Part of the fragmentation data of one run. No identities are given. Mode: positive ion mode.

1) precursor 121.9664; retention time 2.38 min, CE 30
<79.054, 999>
<81.070, 708>
<107.073, 593>

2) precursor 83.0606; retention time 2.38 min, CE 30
<56.050, 22>
<83.061, 999>

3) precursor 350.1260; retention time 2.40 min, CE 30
<50.185, 851>
<55.309, 703>
<80.557, 751>
<89.060, 999>
<92.731, 901>
<104.260, 802>
<151.097, 851>
<206.365, 782>
<210.625, 805>
<303.032, 833>

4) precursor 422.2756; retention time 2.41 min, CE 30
<66.965, 790>
<106.927, 847>
<193.647, 779>
<219.244, 897>
<346.612, 999>

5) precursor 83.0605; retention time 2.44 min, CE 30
<56.050, 22>
<83.060, 999>

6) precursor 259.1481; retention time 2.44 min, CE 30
<65.133, 978>
<95.882, 999>

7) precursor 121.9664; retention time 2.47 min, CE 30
<79.054, 999>
<81.070, 499>
<107.073, 440>

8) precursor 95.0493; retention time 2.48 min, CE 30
<67.054, 533>
<95.049, 999>

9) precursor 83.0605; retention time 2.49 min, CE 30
<56.050, 22>
<83.060, 999>

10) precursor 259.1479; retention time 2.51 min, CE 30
<52.461, 999>
<55.095, 959>
<56.800, 902>
<58.881, 829>
<90.097, 802>
<124.973, 898>
<127.473, 918>

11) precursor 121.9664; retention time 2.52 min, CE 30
<79.054, 999>
<81.070, 569>
<107.073, 404>

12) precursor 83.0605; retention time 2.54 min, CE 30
<56.050, 23>
<83.061, 999>

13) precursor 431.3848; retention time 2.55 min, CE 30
<81.070, 835>
<83.086, 536>
<95.086, 753>
<173.133, 722>
<199.961, 905>
<228.196, 754>
<250.209, 485>
<311.296, 455>
<312.298, 999>

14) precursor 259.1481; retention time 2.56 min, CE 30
<60.789, 402>
<78.810, 404>
<111.987, 445>
<196.783, 963>
<196.804, 999>
<200.558, 395>

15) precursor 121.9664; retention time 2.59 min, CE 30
<79.054, 999>
<81.070, 523>
<107.073, 582>

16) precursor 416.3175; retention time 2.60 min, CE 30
<416.144, 29>
<416.317, 999>
<416.379, 55>
<471.245, 26>
<608.673, 24>
<629.075, 23>
<716.772, 27>
<908.161, 25>
<959.549, 24>
<2149.928, 26>
<3933.947, 29>

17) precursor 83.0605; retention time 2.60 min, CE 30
<56.050, 23>
<83.061, 999>

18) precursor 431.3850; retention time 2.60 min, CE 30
<69.070, 594>
<81.070, 971>
<95.086, 999>
<107.086, 541>
<163.149, 462>
<173.133, 527>

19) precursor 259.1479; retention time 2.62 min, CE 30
<55.113, 891>
<55.489, 999>
<57.802, 801>
<59.031, 805>
<67.348, 916>
<76.174, 781>
<133.446, 795>

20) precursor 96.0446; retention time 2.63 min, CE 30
<79.042, 291>
<96.045, 999>

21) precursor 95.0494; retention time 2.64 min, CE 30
<67.054, 608>
<95.049, 999>

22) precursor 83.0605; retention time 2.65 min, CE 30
<56.050, 23>
<83.061, 999>

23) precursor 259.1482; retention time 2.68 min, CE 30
<52.250, 646>
<117.055, 999>

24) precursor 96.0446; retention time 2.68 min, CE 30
<79.042, 280>
<96.045, 999>

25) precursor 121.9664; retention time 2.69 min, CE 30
<79.054, 999>
<81.070, 452>
<107.073, 659>

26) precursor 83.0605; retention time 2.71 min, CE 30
<56.050, 18>
<83.061, 999>

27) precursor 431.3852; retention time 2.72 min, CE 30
<67.055, 464>
<81.070, 999>
<83.086, 377>
<95.086, 478>
<109.101, 330>
<131.086, 292>
<175.148, 330>
<300.370, 271>

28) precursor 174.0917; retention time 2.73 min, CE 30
<104.913, 8>
<112.862, 6>
<174.092, 999>

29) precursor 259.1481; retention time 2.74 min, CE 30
<51.720, 794>
<109.350, 898>
<111.521, 869>
<127.603, 725>
<135.602, 999>
<183.526, 837>

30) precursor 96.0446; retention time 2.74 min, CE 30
<79.042, 260>
<96.045, 999>

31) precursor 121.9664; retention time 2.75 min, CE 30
<79.054, 999>
<81.070, 567>

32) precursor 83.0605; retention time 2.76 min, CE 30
<56.050, 20>
<83.061, 999>

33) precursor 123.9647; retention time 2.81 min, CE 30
<83.060, 999>

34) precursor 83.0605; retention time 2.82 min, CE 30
<56.050, 21>
<83.061, 999>

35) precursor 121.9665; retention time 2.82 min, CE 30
<79.054, 999>
<81.070, 691>
<107.073, 508>

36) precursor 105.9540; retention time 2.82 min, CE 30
<64.928, 999>

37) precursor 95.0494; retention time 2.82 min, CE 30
<67.054, 298>
<95.050, 999>

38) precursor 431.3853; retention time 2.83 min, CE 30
<67.055, 441>
<81.070, 999>
<91.901, 379>
<95.086, 716>
<150.921, 457>
<228.197, 522>
<296.719, 370>

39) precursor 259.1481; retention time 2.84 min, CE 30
<87.967, 955>
<220.134, 999>
<233.642, 957>

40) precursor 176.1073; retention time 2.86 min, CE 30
<93.073, 9>
<176.107, 999>

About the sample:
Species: Homo sapiens
Acquired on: Thermo Q Exactive Plus Orbitrap
Material: jejunum lumen supernatant
Method: HILIC, positive mode
Time: time point 5
Sample: factor: Time point 5
Data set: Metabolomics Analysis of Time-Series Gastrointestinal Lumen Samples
